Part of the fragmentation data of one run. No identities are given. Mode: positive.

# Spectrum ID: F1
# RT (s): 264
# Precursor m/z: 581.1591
Peak	peak_mz	Int.
1	579.3499	100
2	285.0225	60
3	578.3326	31
4	581.1608	27
5	156.0079	23
6	287.0194	19
7	181.0843	16
8	135.0758	16
9	379.2168	13
10	423.1960	13
11	133.0614	12
12	309.1594	12
13	579.2018	12
14	101.0621	11
15	133.0856	11
16	321.1070	11
17	148.0740	10
18	309.2095	10

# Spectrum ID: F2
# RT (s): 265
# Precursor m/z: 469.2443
Peak	peak_mz	Int.
1	469.2411	100
2	81.0675	14
3	225.0966	14
4	147.1024	14
5	311.1849	13
6	133.0692	12
7	89.0566	11
8	352.1726	11
9	449.2195	11
10	467.2775	10
11	177.1154	9
12	241.0745	9
13	267.1209	9
14	323.1363	9
15	83.0459	9
16	262.1913	9
17	287.2060	9
18	305.1530	9

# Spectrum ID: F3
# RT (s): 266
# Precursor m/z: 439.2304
Peak	peak_mz	Int.
1	439.2276	100
2	437.2765	22
3	437.2101	9
4	294.1210	9
5	436.2732	9
6	312.1323	6
7	423.1190	6
8	109.0708	5
9	139.1110	5
10	147.0954	5
11	135.1115	5
12	405.1130	5
13	83.0450	5
14	211.0940	5
15	207.1124	4
16	233.1479	4
17	355.0882	4
18	225.1085	4

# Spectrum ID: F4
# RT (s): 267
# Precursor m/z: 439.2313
Peak	peak_mz	Int.
1	439.2309	100
2	437.2524	13
3	312.1261	9
4	436.2835	8
5	211.1010	6
6	437.2184	6
7	221.1185	6
8	423.1298	6
9	133.0875	5
10	436.2618	5
11	294.1126	5
12	89.0573	4
13	383.1693	4
14	425.2474	4
15	267.1208	4
16	285.0139	4
17	301.0944	4
18	217.1445	4

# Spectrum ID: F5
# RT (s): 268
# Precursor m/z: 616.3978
Peak	peak_mz	Int.
1	393.9672	100
2	245.9365	98
3	247.9364	85
4	540.0053	81
5	477.9851	54
6	613.3097	52
7	331.9524	52
8	455.9865	51
9	227.9270	49
10	475.9936	49
11	225.9297	48
12	391.9781	46
13	289.9462	45
14	250.9128	45
15	558.0204	42
16	228.9073	40
17	413.9701	40
18	285.9541	39

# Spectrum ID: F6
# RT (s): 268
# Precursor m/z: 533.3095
Peak	peak_mz	Int.
1	533.3074	100
2	531.3044	89
3	477.3099	36
4	419.2388	31
5	115.0752	29
6	517.2738	28
7	221.1139	22
8	238.1029	22
9	496.3358	22
10	393.2205	20
11	287.1609	19
12	515.3030	19
13	516.3107	18
14	530.3657	18
15	156.0800	17
16	209.1472	17
17	516.2790	17
18	491.2715	16

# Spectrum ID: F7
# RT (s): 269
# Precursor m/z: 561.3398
Peak	peak_mz	Int.
1	561.3423	100
2	559.3314	27
3	177.1145	26
4	351.1790	18
5	558.3217	16
6	559.2755	15
7	199.1255	15
8	377.2328	15
9	151.0858	13
10	498.2567	13
11	125.0957	12
12	417.1203	12
13	527.3057	12
14	172.1404	11
15	201.0913	11
16	421.2535	11
17	541.3376	11
18	163.1009	10

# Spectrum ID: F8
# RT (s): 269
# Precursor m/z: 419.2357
Peak	peak_mz	Int.
1	399.2357	100
2	417.2613	69
3	361.2361	33
4	171.1048	30
5	415.1412	27
6	403.2763	25
7	229.1432	24
8	233.1182	23
9	97.1009	22
10	212.1328	21
11	383.2718	21
12	174.0142	19
13	245.1353	19
14	353.7349	19
15	400.2467	19
16	126.0265	18
17	131.0664	18
18	153.0929	17

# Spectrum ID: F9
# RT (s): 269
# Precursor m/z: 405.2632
Peak	peak_mz	Int.
1	405.2625	100
2	387.2401	30
3	403.2514	25
4	312.0791	15
5	131.0911	13
6	403.1950	13
7	89.0619	11
8	242.1340	11
9	400.2199	11
10	263.0543	10
11	323.0877	10
12	132.9643	10
13	205.2060	10
14	389.2420	10
15	205.1155	10
16	389.2888	10
17	403.0975	9
18	245.1260	9

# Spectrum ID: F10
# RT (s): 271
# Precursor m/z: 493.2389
Peak	peak_mz	Int.
1	493.2420	100
2	491.2979	21
3	249.1096	15
4	475.2812	7
5	305.1311	6
6	171.0995	5
7	187.1129	5
8	167.0689	4
9	477.2532	4
10	490.2831	4
11	133.0862	4
12	135.1135	4
13	205.1633	4
14	97.0667	4
15	315.1235	4
16	148.1237	4
17	288.1750	4
18	491.2397	4

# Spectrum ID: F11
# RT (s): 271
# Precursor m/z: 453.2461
Peak	peak_mz	Int.
1	453.2461	100
2	451.2678	68
3	227.1323	19
4	121.0365	16
5	450.2992	14
6	107.1339	13
7	163.1140	12
8	97.0606	11
9	436.2734	11
10	169.1045	11
11	202.0840	11
12	109.0991	11
13	190.0558	11
14	267.1571	11
15	93.0673	10
16	111.0770	10
17	211.0776	10
18	387.2541	10

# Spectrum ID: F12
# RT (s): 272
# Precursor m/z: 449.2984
Peak	peak_mz	Int.
1	449.2964	100
2	447.2738	42
3	447.2346	28
4	133.0642	17
5	165.0900	11
6	251.0778	11
7	107.0825	10
8	396.1152	10
9	407.3263	9
10	143.1039	9
11	447.3353	9
12	303.1597	8
13	447.1955	8
14	227.1262	8
15	429.2766	8
16	276.6955	8
17	115.0759	8
18	167.0544	8

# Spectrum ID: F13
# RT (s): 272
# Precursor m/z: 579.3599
Peak	peak_mz	Int.
1	577.3400	100
2	576.3596	18
3	463.2605	14
4	195.1086	13
5	543.3189	12
6	149.0963	12
7	416.2114	12
8	577.2498	11
9	417.2072	10
10	167.0497	10
11	221.1288	10
12	344.2011	10
13	207.0636	9
14	558.3298	9
15	89.0562	9
16	295.1911	9
17	79.0464	8
18	281.1377	8

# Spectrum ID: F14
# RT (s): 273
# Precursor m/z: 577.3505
Peak	peak_mz	Int.
1	575.3376	100
2	267.1595	37
3	127.1120	33
4	177.1150	31
5	124.0770	31
6	388.2047	30
7	518.2891	28
8	550.1777	28
9	574.2996	28
10	135.0739	27
11	162.0908	27
12	561.3456	27
13	247.1271	27
14	133.0983	25
15	227.1560	25
16	383.2086	25
17	217.1225	23
18	360.1617	23

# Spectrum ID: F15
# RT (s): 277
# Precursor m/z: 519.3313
Peak	peak_mz	Int.
1	519.3287	100
2	517.2881	43
3	516.2867	16
4	481.3159	13
5	133.0829	12
6	89.0581	12
7	177.1140	11
8	502.1140	11
9	462.2767	10
10	277.1828	9
11	125.0947	9
12	391.1177	9
13	405.2268	9
14	517.2276	9
15	446.2283	8
16	510.0850	8
17	501.2672	8
18	175.1161	8

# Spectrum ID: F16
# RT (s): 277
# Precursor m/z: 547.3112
Peak	peak_mz	Int.
1	545.3444	100
2	511.2957	42
3	227.1293	38
4	169.1070	32
5	171.1049	28
6	512.3459	26
7	245.1411	25
8	530.3025	24
9	191.1023	23
10	529.3034	23
11	415.2525	22
12	527.3163	22
13	341.1915	21
14	125.0570	20
15	335.1779	19
16	217.1411	18
17	273.0896	18
18	278.2210	18

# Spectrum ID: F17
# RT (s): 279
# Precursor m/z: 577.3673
Peak	peak_mz	Int.
1	575.3195	100
2	89.0594	45
3	133.0847	37
4	275.1478	27
5	574.2787	27
6	349.1570	25
7	361.1642	25
8	177.1326	22
9	363.2081	22
10	221.1367	21
11	319.1836	21
12	419.2609	21
13	555.2921	20
14	284.1935	20
15	451.1856	20
16	556.9564	20
17	328.2449	19
18	356.2203	19

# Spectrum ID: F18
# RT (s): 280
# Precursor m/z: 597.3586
Peak	peak_mz	Int.
1	597.3608	100
2	595.3458	29
3	594.3264	27
4	595.3046	24
5	133.0871	15
6	173.1103	15
7	574.9355	12
8	177.1136	11
9	579.3344	11
10	595.2562	10
11	182.1028	9
12	199.1257	8
13	295.1969	8
14	436.2325	8
15	107.0826	8
16	293.2005	8
17	390.7119	8
18	119.0836	8

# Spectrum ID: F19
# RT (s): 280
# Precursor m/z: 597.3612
Peak	peak_mz	Int.
1	597.3597	100
2	595.3497	31
3	133.0872	14
4	594.3351	14
5	89.0574	10
6	581.3365	7
7	177.1098	6
8	353.2252	6
9	319.1870	5
10	258.1886	5
11	275.1645	5
12	127.0735	5
13	416.2310	5
14	371.2327	5
15	551.2880	5
16	593.3100	5
17	163.1184	4
18	333.1620	4

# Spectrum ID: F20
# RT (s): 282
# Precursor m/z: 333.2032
Peak	peak_mz	Int.
1	333.2070	100
2	331.1979	13
3	139.0103	7
4	131.0814	7
5	89.0596	6
6	297.2631	6
7	145.1007	6
8	263.0916	6
9	95.0863	6
10	145.0625	6
11	243.2118	6
12	292.1073	6
13	202.0873	5
14	314.1729	5
15	147.0795	5
16	147.1183	5
17	172.0155	5
18	220.1197	5

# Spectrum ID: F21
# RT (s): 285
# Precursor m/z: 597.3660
Peak	peak_mz	Int.
1	597.3619	100
2	595.3445	93
3	595.2925	31
4	594.3204	30
5	173.1182	26
6	177.1122	18
7	405.2107	18
8	255.0784	16
9	285.0119	16
10	313.8190	15
11	189.1148	14
12	458.2404	13
13	133.0913	13
14	409.1923	13
15	561.3387	12
16	149.1314	12
17	202.1183	12
18	234.0714	12

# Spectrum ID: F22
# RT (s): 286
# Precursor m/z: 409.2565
Peak	peak_mz	Int.
1	409.2556	100
2	407.2528	36
3	121.0387	21
4	389.2488	11
5	407.1978	5
6	389.1902	4
7	393.3229	4
8	406.3108	4
9	341.1357	4
10	407.1205	3
11	137.0685	3
12	135.1154	3
13	175.1458	3
14	321.1743	3
15	206.1219	3
16	233.1050	3
17	278.1338	3
18	160.0645	3

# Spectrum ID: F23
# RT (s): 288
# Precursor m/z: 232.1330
Peak	peak_mz	Int.
1	232.1310	100
2	188.0716	43
3	203.0954	36
4	204.1007	28
5	160.0753	19
6	189.0711	10
7	115.0770	9
8	189.0959	8
9	96.0549	7
10	192.0390	7
11	132.9698	7
12	175.0953	6
13	205.1072	6
14	198.1095	6
15	208.9647	6
16	212.1271	6
17	161.0807	6
18	176.0787	6

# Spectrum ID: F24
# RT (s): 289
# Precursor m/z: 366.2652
Peak	peak_mz	Int.
1	348.2580	100
2	366.2617	84
3	349.2654	20
4	81.0685	12
5	350.6611	12
6	224.1281	11
7	202.0853	10
8	135.1108	9
9	350.1130	9
10	128.0769	9
11	159.1301	9
12	202.1059	9
13	229.1933	9
14	275.1819	9
15	364.2921	9
16	147.1181	9
17	171.1194	9
18	269.1531	9

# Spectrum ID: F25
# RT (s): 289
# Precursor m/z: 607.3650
Peak	peak_mz	Int.
1	607.3626	100
2	605.3331	15
3	605.3821	11
4	80.0543	6
5	177.1075	6
6	89.0542	5
7	381.1645	5
8	604.3676	5
9	240.1574	5
10	268.1742	5
11	133.0881	4
12	283.1562	4
13	589.3391	4
14	379.2094	4
15	417.2261	4
16	227.1293	4
17	274.1674	4
18	151.0824	4

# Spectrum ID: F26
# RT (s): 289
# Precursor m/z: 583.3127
Peak	peak_mz	Int.
1	583.3073	100
2	133.0845	50
3	581.3256	41
4	89.0571	29
5	119.0868	22
6	177.1097	22
7	580.3635	21
8	581.3837	18
9	181.0806	18
10	115.0756	17
11	171.1374	15
12	245.1556	15
13	165.0970	14
14	147.0583	14
15	175.0959	14
16	274.1512	14
17	319.1807	14
18	409.2178	14

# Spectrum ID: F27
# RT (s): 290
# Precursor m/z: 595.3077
Peak	peak_mz	Int.
1	595.3090	100
2	593.3627	38
3	592.4171	17
4	133.0852	17
5	409.2219	13
6	229.0762	10
7	363.2034	10
8	592.3863	10
9	279.1529	10
10	593.2792	9
11	379.2099	8
12	592.3405	8
13	406.2328	8
14	141.0908	7
15	344.8611	7
16	571.9291	7
17	89.0578	6
18	115.0758	6

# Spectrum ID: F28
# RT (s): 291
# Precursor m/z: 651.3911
Peak	peak_mz	Int.
1	651.3882	100
2	89.0584	17
3	649.3416	15
4	649.3790	13
5	177.1222	13
6	649.4500	10
7	191.1266	9
8	504.2729	8
9	579.3381	8
10	631.4225	7
11	277.1511	7
12	316.2803	7
13	385.1828	7
14	331.1179	7
15	465.2850	7
16	613.3315	7
17	151.0868	6
18	269.1106	6

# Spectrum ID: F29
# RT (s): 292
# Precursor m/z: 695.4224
Peak	peak_mz	Int.
1	695.4182	100
2	693.4006	14
3	693.4423	12
4	177.1104	12
5	89.0570	12
6	247.1348	11
7	365.1307	10
8	692.4073	9
9	407.2207	8
10	341.2332	7
11	221.1364	6
12	359.2188	6
13	289.1698	6
14	616.1425	6
15	442.2670	6
16	164.0742	6
17	203.0966	6
18	80.0502	5

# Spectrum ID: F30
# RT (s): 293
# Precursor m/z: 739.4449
Peak	peak_mz	Int.
1	739.4433	100
2	133.0847	17
3	737.4155	12
4	737.3892	11
5	349.1492	9
6	639.2931	9
7	659.3714	9
8	89.0615	9
9	155.0972	8
10	265.1193	7
11	291.9706	7
12	543.1838	7
13	616.0569	7
14	300.1158	7
15	413.2670	7
16	736.3975	7
17	737.4990	7
18	483.3642	7

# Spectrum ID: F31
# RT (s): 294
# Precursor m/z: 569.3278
Peak	peak_mz	Int.
1	569.3342	100
2	89.0579	36
3	567.3456	26
4	133.0856	23
5	567.2894	18
6	566.3770	16
7	245.1422	15
8	551.4119	12
9	381.2191	11
10	327.2128	10
11	285.1767	9
12	555.3378	9
13	191.1349	9
14	227.1259	9
15	229.1479	9
16	131.0768	9
17	146.0991	9
18	245.0420	8

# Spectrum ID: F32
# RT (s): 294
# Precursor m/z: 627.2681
Peak	peak_mz	Int.
1	624.0293	100
2	627.2661	71
3	625.3177	37
4	625.3480	28
5	439.1543	22
6	133.0867	18
7	89.0579	18
8	625.0450	17
9	365.1411	17
10	333.2112	15
11	227.1212	14
12	453.1750	14
13	186.1272	13
14	622.0331	13
15	440.1646	13
16	245.0732	13
17	245.1471	12
18	623.0516	11

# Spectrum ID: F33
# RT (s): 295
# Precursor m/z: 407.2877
Peak	peak_mz	Int.
1	407.2840	100
2	405.2613	19
3	121.0340	14
4	389.2493	13
5	351.1723	12
6	121.1005	10
7	107.0853	9
8	95.0456	8
9	145.1017	8
10	208.0534	8
11	227.0998	8
12	121.0620	8
13	296.1704	8
14	260.1543	8
15	382.9854	7
16	179.1550	7
17	318.1784	7
18	215.0844	7

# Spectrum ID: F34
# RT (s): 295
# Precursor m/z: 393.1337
Peak	peak_mz	Int.
1	365.1411	100
2	393.1312	83
3	366.1427	20
4	391.2388	16
5	347.1281	12
6	195.1186	11
7	196.1243	8
8	191.0702	7
9	335.0893	6
10	215.0674	6
11	391.2077	6
12	293.0808	6
13	151.0940	5
14	163.1491	5
15	333.1158	5
16	137.0890	5
17	157.0750	5
18	247.0860	5

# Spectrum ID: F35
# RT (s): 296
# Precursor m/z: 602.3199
Peak	peak_mz	Int.
1	413.2169	100
2	583.2992	48
3	133.0881	38
4	227.1266	34
5	599.3616	25
6	600.3533	24
7	89.0600	23
8	599.3190	19
9	109.0737	17
10	131.0692	17
11	134.0879	17
12	397.2248	17
13	124.0819	15
14	377.2343	15
15	209.1388	15
16	189.1123	14
17	349.1568	14
18	379.2122	14

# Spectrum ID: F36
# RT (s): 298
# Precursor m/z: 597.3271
Peak	peak_mz	Int.
1	597.3240	100
2	595.3425	32
3	594.3508	7
4	89.0564	6
5	124.0826	5
6	594.0389	5
7	115.0733	4
8	159.0967	4
9	217.1281	4
10	227.1330	4
11	437.2080	4
12	439.2289	4
13	255.1153	4
14	125.0976	3
15	135.0767	3
16	171.1371	3
17	477.2346	3
18	387.2277	3

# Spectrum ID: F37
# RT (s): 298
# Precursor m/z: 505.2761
Peak	peak_mz	Int.
1	505.2808	100
2	503.3516	72
3	317.1723	62
4	503.2654	42
5	344.2773	27
6	318.1757	24
7	502.3464	16
8	502.2815	13
9	153.0898	12
10	177.1159	12
11	319.1807	12
12	228.1478	11
13	317.2037	11
14	173.1145	11
15	407.7889	11
16	485.3085	11
17	171.1222	11
18	346.2084	10

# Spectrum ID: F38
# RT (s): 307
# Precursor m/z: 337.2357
Peak	peak_mz	Int.
1	335.2195	100
2	337.2327	92
3	229.0403	6
4	284.1730	6
5	149.1314	6
6	289.1844	6
7	155.1113	5
8	321.2053	5
9	183.1158	5
10	247.1084	5
11	181.1090	5
12	236.1183	5
13	282.1346	5
14	208.0414	5
15	292.1337	5
16	318.2137	4
17	196.0919	4
18	85.1047	4

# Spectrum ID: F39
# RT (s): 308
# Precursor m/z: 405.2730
Peak	peak_mz	Int.
1	405.2739	100
2	403.2791	28
3	381.1376	18
4	369.1730	12
5	403.2451	12
6	184.0730	10
7	121.0401	8
8	275.0577	7
9	403.2071	6
10	367.1489	6
11	95.0787	6
12	181.1199	5
13	346.1627	5
14	245.0979	5
15	393.7475	5
16	198.1185	5
17	101.0963	5
18	115.0525	5

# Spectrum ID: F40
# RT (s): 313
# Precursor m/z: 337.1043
Peak	peak_mz	Int.
1	335.2190	100
2	337.1074	72
3	290.1835	8
4	211.0431	6
5	319.2301	6
6	152.0386	5
7	317.2043	5
8	134.1092	5
9	89.0621	5
10	307.9537	5
11	230.0143	5
12	272.2002	5
13	335.0924	5
14	180.8091	4
15	235.1348	4
16	331.2352	4
17	127.1481	4
18	128.1097	4

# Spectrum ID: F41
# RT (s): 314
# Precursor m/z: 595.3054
Peak	peak_mz	Int.
1	595.3106	100
2	593.3302	78
3	575.3192	22
4	89.0562	21
5	133.0857	19
6	592.8587	18
7	124.0788	16
8	592.4103	16
9	99.0795	15
10	465.2406	15
11	245.1330	15
12	153.0993	15
13	419.2312	14
14	548.3489	14
15	177.1169	12
16	407.2263	12
17	530.0707	12
18	592.3565	12

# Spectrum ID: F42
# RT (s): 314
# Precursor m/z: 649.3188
Peak	peak_mz	Int.
1	649.3246	100
2	335.2159	40
3	647.3312	30
4	646.3849	24
5	647.4325	20
6	89.0607	19
7	134.0860	19
8	647.5824	19
9	392.2269	19
10	115.0798	17
11	506.3032	17
12	629.3457	16
13	177.1190	16
14	434.3002	16
15	133.0846	15
16	408.1938	15
17	269.1435	15
18	609.2502	15

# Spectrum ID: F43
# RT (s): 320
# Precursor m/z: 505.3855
Peak	peak_mz	Int.
1	350.3170	100
2	505.3856	78
3	225.0982	34
4	503.3535	23
5	351.3198	22
6	503.3040	16
7	253.0688	6
8	193.0291	5
9	266.1812	4
10	144.0972	4
11	352.3251	4
12	467.3204	4
13	471.3432	4
14	318.2866	4
15	238.1460	4
16	293.2173	4
17	331.1852	4
18	485.3300	4

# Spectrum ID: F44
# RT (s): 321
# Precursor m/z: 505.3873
Peak	peak_mz	Int.
1	350.3166	100
2	505.3860	93
3	225.0983	27
4	351.3191	21
5	503.3334	21
6	503.2925	15
7	352.3230	6
8	503.2315	6
9	133.1012	5
10	226.0996	5
11	156.0735	5
12	133.0866	4
13	261.1876	4
14	473.3650	4
15	466.1801	4
16	89.0624	4
17	209.1364	3
18	502.2771	3

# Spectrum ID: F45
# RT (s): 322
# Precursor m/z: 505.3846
Peak	peak_mz	Int.
1	505.3839	100
2	350.3160	90
3	351.3218	39
4	225.0986	36
5	503.3003	10
6	282.2707	9
7	226.1000	8
8	503.3546	8
9	471.3548	7
10	453.3372	6
11	350.2679	6
12	165.0881	5
13	295.2463	5
14	352.3229	5
15	173.0942	4
16	97.0660	4
17	367.2568	4
18	199.1430	4

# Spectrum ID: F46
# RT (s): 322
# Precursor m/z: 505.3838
Peak	peak_mz	Int.
1	505.3859	100
2	350.3170	51
3	225.0997	18
4	351.3187	11
5	503.3322	10
6	503.2855	10
7	502.3261	5
8	342.2666	4
9	352.3328	3
10	469.3262	3
11	471.3507	3
12	485.3221	3
13	95.0851	3
14	295.1393	3
15	119.0836	3
16	208.1427	2
17	131.0864	2
18	85.0624	2

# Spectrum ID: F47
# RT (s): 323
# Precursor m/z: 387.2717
Peak	peak_mz	Int.
1	387.2739	100
2	367.2826	16
3	135.1167	13
4	141.0976	13
5	385.2374	12
6	131.0806	12
7	227.1306	11
8	368.3015	10
9	151.0503	10
10	160.1184	10
11	114.0515	9
12	311.2798	9
13	301.0311	9
14	371.2142	8
15	348.1833	8
16	385.1799	8
17	139.0770	7
18	147.1175	7

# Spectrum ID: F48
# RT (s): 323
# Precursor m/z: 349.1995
Peak	peak_mz	Int.
1	349.1991	100
2	121.1006	11
3	139.0457	9
4	227.2266	8
5	347.1855	8
6	313.2379	8
7	318.1911	8
8	339.6850	7
9	216.1295	7
10	233.0720	7
11	245.1575	7
12	339.1665	6
13	168.9898	6
14	255.9783	6
15	107.0849	6
16	219.2106	6
17	99.0436	6
18	209.1155	6

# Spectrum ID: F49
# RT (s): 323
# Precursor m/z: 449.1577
Peak	peak_mz	Int.
1	426.1382	100
2	444.1488	63
3	421.1358	49
4	385.1146	36
5	445.1508	34
6	403.1309	32
7	447.2422	22
8	424.1423	22
9	409.1445	17
10	413.3004	17
11	431.3286	17
12	408.1219	16
13	427.1468	16
14	159.1095	14
15	431.2474	14
16	427.0905	13
17	95.0846	12
18	383.1040	12

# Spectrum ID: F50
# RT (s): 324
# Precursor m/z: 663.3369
Peak	peak_mz	Int.
1	663.3372	100
2	661.3918	13
3	89.0561	7
4	151.1118	6
5	475.2333	6
6	331.1259	5
7	133.0916	5
8	125.0955	5
9	241.1973	4
10	184.0771	4
11	249.1116	4
12	446.7431	4
13	97.0658	4
14	297.2076	4
15	660.3844	4
16	136.1201	4
17	288.0957	4
18	491.2985	4

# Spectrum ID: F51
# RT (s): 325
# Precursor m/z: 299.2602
Peak	peak_mz	Int.
1	282.2789	100
2	299.2582	14
3	107.0845	12
4	108.0699	10
5	215.1194	8
6	221.1908	8
7	253.2316	7
8	131.9355	7
9	111.1149	7
10	123.0431	7
11	197.1272	7
12	283.2868	7
13	185.1303	6
14	281.1088	6
15	129.0558	6
16	211.0631	6
17	219.2177	6
18	263.2299	6

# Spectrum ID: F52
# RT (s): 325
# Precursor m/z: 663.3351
Peak	peak_mz	Int.
1	663.3364	100
2	133.0875	25
3	661.3896	24
4	249.1066	12
5	399.2221	12
6	124.0804	11
7	445.3151	11
8	575.3624	9
9	352.1509	8
10	184.0733	8
11	652.7958	8
12	496.2590	8
13	564.2438	8
14	210.1308	7
15	647.4292	7
16	123.0944	7
17	95.0833	7
18	653.5756	7

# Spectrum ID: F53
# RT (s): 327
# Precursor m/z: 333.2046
Peak	peak_mz	Int.
1	333.2028	100
2	159.1216	7
3	283.1129	7
4	315.1935	6
5	109.1010	5
6	203.1122	5
7	128.0589	5
8	155.1804	5
9	82.0728	5
10	234.0528	4
11	317.2107	4
12	280.1155	4
13	109.0646	4
14	255.2159	4
15	81.0688	4
16	178.1581	4
17	195.1030	4
18	290.1692	4

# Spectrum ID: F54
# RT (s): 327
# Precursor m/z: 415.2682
Peak	peak_mz	Int.
1	415.2653	100
2	413.2804	15
3	207.1038	10
4	245.1249	9
5	201.0031	7
6	324.2029	7
7	381.3116	6
8	342.1480	6
9	284.1142	6
10	363.2955	6
11	226.1066	5
12	398.1469	5
13	231.0745	5
14	282.1596	5
15	95.0826	5
16	188.0734	5
17	211.1474	5
18	280.2695	5

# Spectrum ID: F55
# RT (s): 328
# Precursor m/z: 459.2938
Peak	peak_mz	Int.
1	459.2921	100
2	457.3560	9
3	457.3353	8
4	227.0438	6
5	457.2593	5
6	440.3005	5
7	95.0829	5
8	151.0845	5
9	199.1699	5
10	133.1017	5
11	141.0572	4
12	145.1000	4
13	213.1156	4
14	441.3075	4
15	441.3394	4
16	443.3145	4
17	421.2906	4
18	438.6988	4

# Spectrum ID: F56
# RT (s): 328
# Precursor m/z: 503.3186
Peak	peak_mz	Int.
1	503.3242	100
2	350.3173	72
3	501.3543	34
4	225.0988	30
5	501.2814	24
6	501.3183	23
7	143.0910	8
8	453.3369	8
9	351.3186	7
10	501.2023	7
11	312.6825	7
12	205.1622	6
13	313.2137	6
14	397.1635	6
15	135.0938	6
16	175.0933	6
17	410.1551	6
18	277.2165	6

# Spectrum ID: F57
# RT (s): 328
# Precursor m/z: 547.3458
Peak	peak_mz	Int.
1	547.3500	100
2	545.3440	39
3	544.3318	9
4	282.2777	7
5	345.2024	6
6	125.0952	5
7	388.2657	5
8	133.0999	5
9	527.3479	4
10	191.1152	4
11	228.1553	4
12	403.2544	4
13	467.3167	4
14	479.2553	4
15	81.0649	4
16	320.9530	4
17	460.5579	4
18	505.3293	4

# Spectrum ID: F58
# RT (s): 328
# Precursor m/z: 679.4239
Peak	peak_mz	Int.
1	679.4238	100
2	133.0835	14
3	184.0720	11
4	677.4294	10
5	199.1670	8
6	200.1754	7
7	676.4712	7
8	677.3569	7
9	206.1337	6
10	349.1965	6
11	677.3145	6
12	315.2040	6
13	676.3970	5
14	89.0573	5
15	286.2482	5
16	379.2163	5
17	134.0919	5
18	507.2839	5

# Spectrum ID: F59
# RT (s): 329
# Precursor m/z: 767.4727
Peak	peak_mz	Int.
1	767.4696	100
2	140.0936	6
3	765.4213	6
4	217.1325	5
5	183.1161	5
6	285.1606	4
7	231.1465	4
8	367.1443	4
9	456.2858	4
10	267.9907	4
11	297.0486	4
12	275.2225	3
13	227.1965	3
14	298.0821	3
15	395.2624	3
16	464.1953	3
17	728.4666	3
18	747.3939	3

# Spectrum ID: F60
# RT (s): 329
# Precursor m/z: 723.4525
Peak	peak_mz	Int.
1	723.4510	100
2	721.4760	13
3	721.4167	8
4	174.1118	7
5	553.2604	7
6	699.3062	7
7	187.1135	7
8	227.1311	7
9	292.1012	7
10	721.3461	7
11	533.3111	7
12	720.4781	6
13	549.7452	6
14	435.2321	6
15	282.2777	5
16	620.3630	5
17	330.8635	5
18	601.3179	5
